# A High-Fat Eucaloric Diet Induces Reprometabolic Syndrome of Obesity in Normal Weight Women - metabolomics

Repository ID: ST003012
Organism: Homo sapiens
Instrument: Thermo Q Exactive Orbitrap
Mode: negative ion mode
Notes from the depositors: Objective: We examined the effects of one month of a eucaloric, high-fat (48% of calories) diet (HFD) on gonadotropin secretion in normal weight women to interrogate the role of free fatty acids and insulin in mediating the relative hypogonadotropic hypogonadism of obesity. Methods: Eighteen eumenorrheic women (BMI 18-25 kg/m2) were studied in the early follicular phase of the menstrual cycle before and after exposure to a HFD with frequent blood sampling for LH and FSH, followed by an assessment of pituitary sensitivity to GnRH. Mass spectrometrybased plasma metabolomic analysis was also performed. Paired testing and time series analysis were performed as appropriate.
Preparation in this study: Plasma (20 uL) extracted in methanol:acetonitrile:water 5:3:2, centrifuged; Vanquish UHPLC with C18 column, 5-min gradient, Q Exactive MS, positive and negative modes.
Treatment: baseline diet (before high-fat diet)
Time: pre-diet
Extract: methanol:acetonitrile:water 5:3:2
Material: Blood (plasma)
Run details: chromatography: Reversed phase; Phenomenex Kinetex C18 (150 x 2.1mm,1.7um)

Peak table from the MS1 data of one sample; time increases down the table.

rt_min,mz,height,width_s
4.71,112.022,1.2e4,8
4.71,134.046,1.1e4,9
4.73,117.931,1.3e4,13
4.74,118.926,2.2e5,5
4.74,129.018,1.2e4,4
4.74,203.067,1.2e4,6
4.76,89.994,1.1e4,15
4.78,196.910,1.2e4,10
4.79,112.026,1.3e4,12
4.80,118.926,2.2e5,3
4.80,181.072,1.4e4,11
4.80,128.009,1.3e4,9
4.80,208.072,1.2e4,10
4.80,196.936,1.1e4,5
4.82,118.003,1.3e4,3
4.82,142.989,1.1e4,3
4.84,100.925,1.2e4,8
4.84,122.966,1.1e4,11
4.84,203.067,1.4e4,7
4.84,85.998,1.3e4,23
4.84,77.968,1.2e4,22
4.84,135.066,1.1e4,6
4.84,151.025,1.1e4,4
4.84,195.939,1.1e4,7
4.84,139.943,1.1e4,15
4.85,178.972,1.2e4,14
4.85,145.032,1.1e4,9
4.85,116.914,1.1e4,4
4.87,78.965,1.1e4,3
4.88,134.046,1.1e4,3
4.89,207.052,1.1e4,7
4.89,332.884,1.1e4,5
4.91,118.926,2.3e5,2
4.91,117.931,1.4e4,7
4.91,187.072,1.3e4,9
4.91,194.988,1.2e4,11
4.91,158.126,1.1e4,12
4.91,242.942,1.1e4,6
4.94,214.859,1.2e4,8
4.94,181.009,1.2e4,5
4.94,340.796,1.1e4,3
4.94,169.086,1.1e4,7
4.94,173.081,1.1e4,13
4.98,118.926,2.3e5,4
4.98,187.072,1.1e4,2
